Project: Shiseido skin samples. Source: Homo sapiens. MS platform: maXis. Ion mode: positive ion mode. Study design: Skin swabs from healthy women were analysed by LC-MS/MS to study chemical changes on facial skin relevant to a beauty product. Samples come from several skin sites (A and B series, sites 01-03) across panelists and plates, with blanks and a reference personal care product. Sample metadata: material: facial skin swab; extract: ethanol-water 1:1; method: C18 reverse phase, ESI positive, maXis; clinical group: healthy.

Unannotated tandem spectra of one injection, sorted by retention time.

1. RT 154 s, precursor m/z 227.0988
<peak_mz>139.0493 161.0632 174.0715 183.0772 189.0413 196.0845 205.0901 207.0517</peak_mz>
<I>4 29 4 37 10 7 100 14</I>

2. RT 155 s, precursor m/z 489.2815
<peak_mz>89.0589 133.0838 145.0862 177.1110 189.0417 189.1117 233.0663 251.0756 277.0940 409.1743 415.2520 453.2000 454.2048 489.2879</peak_mz>
<I>6 32 14 14 6 8 9 6 12 7 16 100 16 56</I>

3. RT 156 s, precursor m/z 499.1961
<peak_mz>147.0644 189.0441 233.0675 251.0753 277.0927 303.1169 321.1211 322.1247 347.1334 409.1649 453.2000 453.2892 454.2021 455.2012</peak_mz>
<I>3 10 7 7 17 5 6 4 3 3 100 4 29 5</I>

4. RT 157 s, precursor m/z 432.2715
<peak_mz>89.0587 133.0858 177.1106 415.2534 416.2581 417.2612</peak_mz>
<I>5 16 15 100 20 3</I>

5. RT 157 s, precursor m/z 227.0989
<peak_mz>113.0353 135.1304 136.9357 179.0608 183.0730 184.9698 191.1491 191.9439 205.0822 208.9571 209.9811 210.9923 217.0869 223.0132</peak_mz>
<I>46 57 25 34 62 46 60 65 100 64 12 27 36 47</I>

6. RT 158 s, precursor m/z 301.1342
<peak_mz>97.0351 133.0906 171.1089 189.0398 198.0799 204.0835 207.0536 211.0906 226.0963 256.9052 260.9259 263.0762 281.0659 283.1761</peak_mz>
<I>36 82 53 38 66 93 41 61 100 41 38 55 46 60</I>

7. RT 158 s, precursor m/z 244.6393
<peak_mz>95.0819 103.0772 158.1154 163.1609 167.1133 182.1154 228.1220 243.1192</peak_mz>
<I>38 48 51 50 100 41 39 63</I>

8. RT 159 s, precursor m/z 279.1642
<peak_mz>83.0208 86.0956 120.0793 121.0826 133.1087 159.1052 166.0847 207.0621 229.0413 233.0677 233.1541 237.0302 249.0688 250.0624</peak_mz>
<I>6 32 100 24 6 5 26 6 6 6 7 8 7 5</I>

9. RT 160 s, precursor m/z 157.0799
<peak_mz>95.0860 105.0709 123.0843 133.9791 142.9672 157.0820</peak_mz>
<I>40 11 15 33 19 100</I>

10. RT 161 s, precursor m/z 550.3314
<peak_mz>221.1389 323.1528 323.6556 337.0815 459.2773 481.2613 481.3362 482.2613 503.2388 513.1975 514.1995 533.3356 534.3273 550.3377</peak_mz>
<I>11 64 17 10 64 100 13 32 14 95 26 14 15 14</I>

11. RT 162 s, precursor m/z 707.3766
<peak_mz>227.1042 249.1148 250.1210 478.2529 478.7559</peak_mz>
<I>7 100 5 13 4</I>

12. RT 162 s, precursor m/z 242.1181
<peak_mz>89.0614 114.0208 130.1002 133.0848 144.0675 147.0513 166.0829 175.0889 193.0655 198.0964 198.9992 200.1882 219.0848 223.0273</peak_mz>
<I>35 45 46 33 64 41 48 48 100 41 37 43 32 39</I>

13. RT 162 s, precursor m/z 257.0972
<peak_mz>89.0573 138.0314 147.0396 160.0448 161.0499 167.1036 182.0531 187.0083 205.0155 206.0138 235.0926 239.1472 240.1567 249.0385</peak_mz>
<I>21 67 89 60 19 20 30 22 32 30 23 100 21 27</I>

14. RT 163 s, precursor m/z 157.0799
<peak_mz>95.0843 129.0971 138.9893 157.0817</peak_mz>
<I>3 3 4 100</I>

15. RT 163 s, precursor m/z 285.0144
<peak_mz>90.9762 92.0477 108.0434 133.0838 152.0597 156.0119 157.0123 167.0603 183.0773 189.0766 233.0720 269.1630 283.1395 283.1664</peak_mz>
<I>7 22 28 9 6 100 16 7 10 7 6 7 6 8</I>

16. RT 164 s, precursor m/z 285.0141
<peak_mz>92.0477 99.1160 103.0737 108.0445 127.0407 131.0692 156.0098 156.0627 175.1228 189.0703 194.0562 196.9085 231.8869 285.0180</peak_mz>
<I>6 5 5 29 4 4 92 6 3 6 4 4 4 100</I>

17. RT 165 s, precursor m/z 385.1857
<peak_mz>89.0591 182.0807 247.1080 269.1407 287.1583 299.8965 303.0405 313.0860 319.2145 332.8583 336.9338 376.8817 380.8662 383.2609</peak_mz>
<I>49 48 47 45 45 52 42 52 49 42 63 53 66 100</I>

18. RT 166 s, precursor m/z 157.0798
<peak_mz>95.0862 102.9726 120.9769 137.1017 157.0818</peak_mz>
<I>5 3 4 3 100</I>

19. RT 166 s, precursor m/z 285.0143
<peak_mz>89.0765 120.0464 149.0164 156.0099 199.0065 199.0890 202.1135 202.8912 214.8650 219.0529 222.9113 243.1118 267.2728 270.9450</peak_mz>
<I>40 45 52 100 49 47 36 37 41 41 36 67 39 52</I>

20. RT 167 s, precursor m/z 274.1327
<peak_mz>100.0769 163.0360 175.0548 177.1120 185.0720 193.0637 198.0787 219.0803 229.0995 249.9540 250.1154 263.1073 272.1368 274.1342</peak_mz>
<I>11 12 14 14 18 46 11 62 14 12 25 21 18 100</I>

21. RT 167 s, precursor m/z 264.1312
<peak_mz>129.0537 149.0356 167.0719 177.1085 188.1005 191.0699 193.0704 219.0869 228.1223 261.1140</peak_mz>
<I>48 51 75 31 65 100 70 24 64 100</I>

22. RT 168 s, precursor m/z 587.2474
<peak_mz>189.0382 212.1214 225.0640 233.0700 251.0783 259.0825 277.0953 321.1268 388.9184 409.1646 497.2303 541.2489 542.2560 543.2566</peak_mz>
<I>6 4 5 6 11 4 14 6 4 5 8 100 15 4</I>

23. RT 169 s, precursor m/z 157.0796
<peak_mz>95.0814 115.8912 117.0379 131.9722 134.0407 137.9716 138.9895 157.0827</peak_mz>
<I>2 2 2 1 2 1 1 100</I>

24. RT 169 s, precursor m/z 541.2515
<peak_mz>157.0486 189.0366 195.0922 213.1221 240.1318 282.0673 346.9902 424.4688 440.3805 507.4994 526.2811 537.8267 539.2625 541.2585</peak_mz>
<I>13 13 13 12 12 14 11 11 12 23 30 12 83 100</I>

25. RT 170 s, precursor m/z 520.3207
<peak_mz>89.0776 133.0817 195.1188 265.1571 341.1657 377.9053 390.1487 437.2327 474.2291 498.4865 503.3076 505.3247 507.4920 515.7291</peak_mz>
<I>28 34 30 24 25 35 27 34 23 34 100 29 94 29</I>

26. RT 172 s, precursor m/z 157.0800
<peak_mz>91.0568 95.0831 101.9475 106.9629 133.9817 142.9796 157.0808</peak_mz>
<I>6 6 6 12 5 5 100</I>

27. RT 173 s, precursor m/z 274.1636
<peak_mz>89.0590 90.0636 102.0600 114.9877 133.0868 139.0444 159.0893 166.1425 177.1101 177.1569 197.0057 212.1609 229.0773 234.9585</peak_mz>
<I>100 28 13 13 85 19 14 20 63 13 12 12 16 17</I>

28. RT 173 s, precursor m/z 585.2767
<peak_mz>271.1302 329.8763 375.1999 390.9605 449.2398 477.4128 481.6628 514.9207 525.2833 570.3099 571.3134 582.3254 583.2905 585.2853</peak_mz>
<I>4 4 4 3 3 3 3 4 7 5 3 3 37 100</I>

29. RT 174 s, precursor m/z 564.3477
<peak_mz>89.0579 131.0744 171.0750 277.0659 326.8755 336.1950 429.3643 443.2053 547.3327 548.3446 549.3397 550.3300 562.3303 562.7853</peak_mz>
<I>16 14 9 16 10 10 16 13 100 10 13 12 11 17</I>

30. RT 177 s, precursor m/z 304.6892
<peak_mz>89.0593 107.0716 121.0409 133.0850 133.1057 155.0972 177.1120 191.0567 199.1217 202.1093 221.1301 223.1496 283.1740 296.1781</peak_mz>
<I>78 13 11 100 12 15 41 18 12 12 18 13 36 21</I>

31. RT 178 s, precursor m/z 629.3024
<peak_mz>187.0856 244.1213 347.1320 418.9538 448.8488 512.2987 528.7552 569.3121 571.2758 572.2759 580.1226 589.5027 604.8982 627.3121</peak_mz>
<I>6 7 10 6 10 8 7 7 7 6 6 9 8 100</I>

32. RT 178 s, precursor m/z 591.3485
<peak_mz>89.0587 113.0584 131.0702 176.1010 177.1143 221.1378 237.1207 239.1481 265.1577 370.4156 422.1831 503.4628 589.3609 591.3563</peak_mz>
<I>40 10 13 11 28 11 10 16 11 12 13 10 24 100</I>

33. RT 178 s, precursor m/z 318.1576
<peak_mz>151.0926 157.1100 181.0274 195.0891 223.9700 240.9394 278.0080 284.1608 289.9786 297.0999 301.0989 301.1645 316.2589 318.1601</peak_mz>
<I>16 20 27 13 9 22 10 8 19 15 16 15 19 100</I>

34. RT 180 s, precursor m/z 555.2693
<peak_mz>102.0570 130.0510 247.1117 343.1060 346.2379 371.0902 400.9041 427.1218 469.8322 484.9387 486.9283 528.0210 537.2823 538.7872</peak_mz>
<I>51 74 65 100 56 67 65 60 53 61 48 80 59 60</I>

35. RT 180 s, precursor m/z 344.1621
<peak_mz>147.0617 160.0428 177.0879 178.9962 181.0502 203.0722 205.0210 205.0823 249.0452 254.1379 319.0840 325.1243 327.2418 337.1632</peak_mz>
<I>29 100 22 26 24 40 29 29 42 42 23 24 22 22</I>

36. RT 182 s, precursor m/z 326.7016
<peak_mz>89.0606 133.0853 134.0854 166.0863 177.1099 208.1341 210.1150 221.1387 239.1480 283.1738 287.1516 297.1034 299.1073 318.1977</peak_mz>
<I>94 100 9 15 55 9 13 33 11 23 14 13 9 11</I>

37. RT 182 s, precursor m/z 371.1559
<peak_mz>189.0418 207.0511 214.1187 233.0716 240.0790 251.0826 277.0929 295.1036 321.1218 337.1753 337.6665 348.1591 348.6576 349.1694</peak_mz>
<I>19 14 16 10 8 34 25 14 15 16 25 100 56 10</I>

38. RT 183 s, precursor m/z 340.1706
<peak_mz>97.9886 102.0636 133.0835 181.0831 278.2061 283.1741 293.8694 296.1434 299.9044 324.1255 324.2010 330.8795 335.3892 338.1749</peak_mz>
<I>51 43 100 36 35 47 34 32 39 79 34 49 34 32</I>

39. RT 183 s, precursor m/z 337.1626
<peak_mz>89.0592 107.0660 133.0856 183.0683 209.0739 219.1076 224.0633 233.0650 268.0984 277.1568 311.0748 316.1616 328.2804 329.0096</peak_mz>
<I>77 71 88 100 70 92 64 66 93 75 69 97 75 100</I>

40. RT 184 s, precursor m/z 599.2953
<peak_mz>265.1114 293.0739 422.1783 426.4084 444.3003 468.8476 512.3900 517.2081 517.7602 581.2991 587.8814 596.6364 597.2030 597.3168</peak_mz>
<I>100 61 78 67 69 61 76 78 66 98 69 76 61 85</I>

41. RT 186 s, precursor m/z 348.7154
<peak_mz>89.0592 107.0673 133.0857 155.0987 175.0931 177.1114 188.1022 199.1239 200.0097 221.1369 254.1372 265.1652 283.1779 340.2068</peak_mz>
<I>84 7 100 7 8 42 10 9 6 7 6 6 22 22</I>

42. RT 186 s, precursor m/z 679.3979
<peak_mz>89.0590 133.0859 134.0869 177.1120 219.1234 221.1365 283.1739 309.1880 327.2014 371.2246 529.3167 547.3359 573.3473 636.3763</peak_mz>
<I>87 72 20 100 14 30 14 17 23 15 17 18 14 14</I>

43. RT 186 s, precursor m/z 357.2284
<peak_mz>89.0590 133.0849 177.1127 188.1038 189.0425 199.1802 218.0961 233.0728 251.0801 259.0819 283.1718 337.1681 340.2125 351.2004</peak_mz>
<I>33 100 44 21 44 28 31 25 22 17 18 70 17 72</I>

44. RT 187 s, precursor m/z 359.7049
<peak_mz>86.0937 89.0609 133.0856 199.1831 200.1886 221.1503 227.1770 228.1749 245.1867 254.1321 263.0752 291.9298 327.2090 334.0802</peak_mz>
<I>13 25 76 54 14 24 100 36 47 15 12 15 19 15</I>

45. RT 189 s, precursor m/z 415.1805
<peak_mz>189.0437 207.0532 233.0673 251.0795 277.0935 303.1036 326.1470 370.1745 381.1942 381.6955 382.1977 392.1850 392.6876 393.1859</peak_mz>
<I>8 14 29 24 16 4 4 9 28 19 8 100 56 12</I>

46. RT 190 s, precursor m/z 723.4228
<peak_mz>89.0632 133.0834 134.0902 177.1079 221.1240 227.0981 267.1860 407.8621 441.2795 579.4894 603.0869 637.2953 652.6560 723.4327</peak_mz>
<I>9 19 7 8 8 7 11 10 12 11 8 7 10 100</I>

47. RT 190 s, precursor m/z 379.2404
<peak_mz>89.0590 133.0841 166.0877 177.1137 183.0811 210.1136 233.0674 262.1203 283.1809 347.1552 359.1760 362.2217 373.2116 373.7117</peak_mz>
<I>94 100 33 57 29 44 29 27 42 29 38 47 72 32</I>

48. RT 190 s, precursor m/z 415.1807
<peak_mz>212.8609 233.0897 251.0792 277.0926 348.8532 360.4120 381.6932 382.1986 384.0504 392.1859 392.6839 393.2023 394.1832 398.1917</peak_mz>
<I>13 13 24 10 10 12 20 12 11 100 38 24 11 13</I>

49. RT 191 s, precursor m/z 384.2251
<peak_mz>89.0593 102.0673 124.0805 131.0692 133.0850 134.0877 155.0983 164.1036 177.1116 178.1144 199.1241 221.1385 265.1630 283.1725</peak_mz>
<I>85 9 6 5 100 5 15 8 58 5 13 18 5 9</I>

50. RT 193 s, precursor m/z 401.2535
<peak_mz>89.0593 133.0850 177.1103 188.1030 221.1371 232.1311 233.0677 254.1403 277.0976 283.1743 381.1914 384.2339 395.2243 395.7292</peak_mz>
<I>95 100 45 40 22 22 16 18 23 17 24 28 91 16</I>

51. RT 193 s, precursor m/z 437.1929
<peak_mz>207.0518 218.0996 233.0678 240.1061 251.0785 277.0940 321.1223 370.1772 370.6723 403.2109 403.7090 414.1987 414.7024 415.1995</peak_mz>
<I>11 6 22 8 21 12 9 8 11 32 13 100 64 10</I>

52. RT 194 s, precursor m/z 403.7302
<peak_mz>89.0591 124.0789 133.0853 155.1003 177.1118 199.1286 221.1366 243.1487 254.1396 262.1234 265.1626 283.1725 327.2011 395.2240</peak_mz>
<I>87 8 100 10 76 18 21 16 7 7 11 16 7 8</I>

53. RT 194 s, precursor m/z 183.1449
<peak_mz>85.0622 95.9761 97.9669 100.0752 113.9659 144.0006 146.9563 156.1375 156.1967 157.1393 159.9735 160.9706 177.9756 183.1477</peak_mz>
<I>3 4 3 16 5 3 3 89 3 6 3 4 3 100</I>

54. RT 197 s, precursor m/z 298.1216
<peak_mz>95.0851 112.0413 123.0790 140.0330 141.0895 158.0432 172.0616 206.1149 234.1111 252.1203 253.1232 254.1389 262.1087 280.1146</peak_mz>
<I>38 7 8 15 6 11 7 8 13 100 15 7 4 13</I>

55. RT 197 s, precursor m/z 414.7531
<peak_mz>89.0601 133.0857 134.0910 144.0759 177.1128 188.0951 195.1197 221.1418 233.0855 239.1493 265.1646 283.1714 310.0874 406.2467</peak_mz>
<I>47 100 9 12 46 8 9 12 18 8 25 12 11 10</I>

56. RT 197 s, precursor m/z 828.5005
<peak_mz>133.0855 171.1151 219.1243 221.1369 254.1380 267.1835 480.7546 489.1068 531.3211 559.3217 645.9011 702.8864 811.5020 828.5082</peak_mz>
<I>38 30 36 28 39 21 27 27 25 21 27 29 32 100</I>

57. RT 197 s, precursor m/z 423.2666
<peak_mz>87.0445 133.0853 232.1262 276.1375 281.1365 282.1107 298.1256 345.9457 353.2020 361.2552 381.1616 400.8241 402.7310 414.7659</peak_mz>
<I>58 52 47 45 37 38 100 42 45 38 61 48 41 43</I>

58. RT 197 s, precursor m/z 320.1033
<peak_mz>87.0440 107.0731 180.0970 259.0901 262.1074 276.1187 276.1876 277.1243 305.8176 306.1499 309.9360 311.0956</peak_mz>
<I>4 3 4 3 4 100 5 14 7 5 4 3</I>

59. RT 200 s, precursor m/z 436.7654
<peak_mz>89.0595 133.0857 144.0730 166.0897 177.1120 188.1029 199.1248 210.1157 221.1377 232.1263 239.1482 283.1734 327.2002 428.2601</peak_mz>
<I>36 100 7 7 39 16 8 7 12 11 7 15 6 9</I>

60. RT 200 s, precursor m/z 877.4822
<peak_mz>133.0828 263.1461 328.1975 469.2504 596.1548 597.3342 608.2350 731.7698 792.4248 856.5328 873.5098 873.5400 874.5474 875.6963</peak_mz>
<I>38 25 27 59 28 26 31 33 47 50 38 39 100 33</I>

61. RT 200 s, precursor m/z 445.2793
<peak_mz>89.0603 99.0443 133.0829 177.1111 188.1044 232.1268 274.1764 287.1904 393.2083 417.2301 428.2694 428.7533 439.2534 439.7574</peak_mz>
<I>81 21 54 100 31 30 20 18 20 35 29 30 61 29</I>

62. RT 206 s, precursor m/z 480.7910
<peak_mz>89.0597 113.0560 133.0850 173.1132 175.0954 177.1140 189.1096 232.1296 263.0743 327.2086 361.1577 371.2503 374.8085 479.2794</peak_mz>
<I>100 32 63 33 45 92 28 29 32 49 28 28 40 57</I>

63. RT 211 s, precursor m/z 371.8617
<peak_mz>89.0597 133.0840 152.0580 174.0726 177.1100 188.1024 196.0856 210.1145 218.0963 221.1366 233.0690 262.1208 283.1752 284.1331</peak_mz>
<I>55 100 11 10 28 16 20 10 18 14 13 12 10 11</I>

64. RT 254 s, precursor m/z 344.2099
<peak_mz>76.0386 133.0587 138.1008 155.1433 163.0821 190.0905 212.1640 213.1684 240.2319 269.1960 283.0712 303.1855 330.9146 342.2339</peak_mz>
<I>10 71 11 13 10 8 100 8 8 13 8 8 10 11</I>

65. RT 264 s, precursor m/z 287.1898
<peak_mz>133.0604 155.1442 156.1432 179.0835 184.1663 185.1710 202.1805 212.1637 213.1658</peak_mz>
<I>11 7 3 4 9 6 3 100 13</I>

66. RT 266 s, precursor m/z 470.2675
<peak_mz>103.0748 117.0900 133.0871 147.1008 161.1141 177.1100 191.1288 202.1187 231.1402 247.1470 467.2699 467.7753 467.7914 468.2996</peak_mz>
<I>100 27 26 25 17 26 17 13 12 10 17 32 33 17</I>

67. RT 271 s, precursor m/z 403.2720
<peak_mz>226.2151 227.2184 270.2420 271.2436</peak_mz>
<I>100 14 20 3</I>

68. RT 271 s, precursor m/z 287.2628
<peak_mz>226.2151 227.2202 270.2405 271.1677</peak_mz>
<I>100 8 14 5</I>

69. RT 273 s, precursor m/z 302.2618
<peak_mz>102.0546 226.2155 227.2181 236.2371 237.2359 246.2164 248.2304 264.2304 266.2469 267.2476 284.2197 284.2563 285.2264 285.2601</peak_mz>
<I>5 100 14 16 8 4 4 7 72 12 18 11 3 4</I>

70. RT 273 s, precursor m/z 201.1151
<peak_mz>109.0506 128.0745 133.0553 164.9679 168.1447 183.1014 192.1169 201.1172</peak_mz>
<I>38 58 34 52 38 42 100 14</I>

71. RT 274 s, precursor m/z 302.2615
<peak_mz>113.0592 172.9619 184.1769 200.1991 226.2144 227.2139 236.2341 241.9435 246.2195 264.2283 266.2483 267.2574 282.9044 284.2530</peak_mz>
<I>8 8 11 17 67 9 41 10 15 15 100 9 10 48</I>

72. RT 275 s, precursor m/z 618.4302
<peak_mz>103.0737 117.0904 131.1044 147.1036 179.0342 206.1319 209.1387 212.0865 226.2132 227.2180 332.7292 371.2402 447.0437 616.3310</peak_mz>
<I>100 32 40 38 31 34 36 26 99 66 29 26 30 49</I>

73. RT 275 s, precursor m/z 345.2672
<peak_mz>226.2151 227.2179</peak_mz>
<I>100 16</I>

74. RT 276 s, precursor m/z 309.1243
<peak_mz>130.0396 204.0992 265.1310 265.8783 273.9768 281.8971 290.0239 291.8978 293.2035 301.8997 303.1553 306.9240 307.1277 309.1287</peak_mz>
<I>4 4 3 4 3 1 3 4 5 5 4 6 3 100</I>

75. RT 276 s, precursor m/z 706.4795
<peak_mz>103.0743 117.0907 133.0701 133.0859 147.0997 177.1095 215.1444 243.1497 267.1746 355.2230 408.2735 437.2300 456.8221 497.8218</peak_mz>
<I>100 54 30 37 50 31 24 32 32 24 25 25 22 21</I>

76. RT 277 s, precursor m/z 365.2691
<peak_mz>89.0575 89.0879 126.0510 240.2294 241.2330 242.2388 262.2126 263.2175 307.2708 308.2743 321.1199 362.7712 363.2690</peak_mz>
<I>4 4 28 51 19 3 91 12 100 21 4 5 4</I>

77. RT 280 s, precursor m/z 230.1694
<peak_mz>76.0387 81.0682 95.0896 97.1075 137.1291 155.1419 156.1411 184.1650 212.1557</peak_mz>
<I>100 10 13 3 8 72 3 3 4</I>

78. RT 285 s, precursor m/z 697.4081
<peak_mz>103.0750 117.0938 129.0962 133.0861 147.1000 161.1138 177.1077 191.1257 221.1407 253.1497 694.4102 694.9360 695.4366 697.4167</peak_mz>
<I>13 5 2 5 13 6 5 4 5 3 5 16 14 100</I>

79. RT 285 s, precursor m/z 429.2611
<peak_mz>115.0487 133.0607 183.1734 190.0801 212.1982 240.1932 297.2146 298.2209 354.2334 355.2455 411.2614 412.2576 426.9083 429.2660</peak_mz>
<I>31 26 10 100 10 26 38 8 24 7 8 9 7 12</I>

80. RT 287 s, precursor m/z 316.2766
<peak_mz>197.1899 250.2505 260.2346 278.2450 280.2616 281.2643 298.2723 299.2740</peak_mz>
<I>5 28 5 8 100 25 19 5</I>

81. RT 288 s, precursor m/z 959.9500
<peak_mz>151.0126 269.2527 316.2869 412.2325 485.0798 544.1743 607.1265 657.2248 722.8154 769.7070 845.6571 850.6562 925.8892 957.9763</peak_mz>
<I>98 64 81 67 100 78 92 77 75 75 99 75 81 69</I>

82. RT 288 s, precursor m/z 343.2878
<peak_mz>203.7769 226.2122 227.2267 233.1918 240.2308 247.0971 265.1086 283.1563 291.3091 299.9174 309.2989 321.8780 322.8925 327.2013</peak_mz>
<I>8 52 9 6 100 6 6 7 6 10 6 7 11 17</I>

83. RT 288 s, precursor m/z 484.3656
<peak_mz>103.0744 117.0910 147.1022 161.1129 216.1267 226.2188 231.1313 235.1437 389.2110 405.8514 481.2859 481.8009 482.3191 482.8100</peak_mz>
<I>100 43 51 37 25 33 23 27 24 37 53 34 49 36</I>

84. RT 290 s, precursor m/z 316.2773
<peak_mz>197.1910 250.2522 262.2513 278.2428 280.2615 281.2646 298.2715 299.2729 316.2820</peak_mz>
<I>8 9 4 4 100 17 21 5 26</I>

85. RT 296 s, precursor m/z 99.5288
<peak_mz>82.0132 88.0228 90.0338 97.0275</peak_mz>
<I>14 100 4 39</I>

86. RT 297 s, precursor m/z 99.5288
<peak_mz>79.0185 80.9905 88.0240</peak_mz>
<I>56 73 100</I>

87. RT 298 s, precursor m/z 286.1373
<peak_mz>115.0721 135.0443 151.1007 152.1083 171.0396 171.1998 201.0549 203.9166 225.9549 248.9382 266.9461 268.2966 269.1670</peak_mz>
<I>9 19 8 10 9 10 100 7 4 7 10 6 4</I>

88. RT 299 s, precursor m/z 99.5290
<peak_mz>81.5225 88.0231 89.3491 90.5242 97.0288 99.5317</peak_mz>
<I>29 38 8 46 81 100</I>

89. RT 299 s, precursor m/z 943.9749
<peak_mz>89.0555 147.0973 159.1164 334.1796 566.9421 685.3915 719.7834 767.6537 782.6498 845.8494 895.3418 904.7760 911.8024 940.6392</peak_mz>
<I>98 64 59 56 61 99 87 69 53 62 82 71 100 86</I>

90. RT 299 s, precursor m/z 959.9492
<peak_mz>213.0960 417.8468 420.8794 427.2486 443.2392 581.9753 616.1677 628.4054 663.3516 686.9991 704.7916 792.5986 800.7414 805.2274</peak_mz>
<I>100 61 73 59 84 74 59 77 64 63 93 66 60 77</I>

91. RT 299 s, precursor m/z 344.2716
<peak_mz>128.0971 134.0935 193.1973 210.1920 217.1938 218.1075 226.2132 230.9393 240.2263 241.2369 242.2492 265.2509 265.8932 305.0503</peak_mz>
<I>51 44 44 45 34 43 100 42 60 63 46 44 61 52</I>
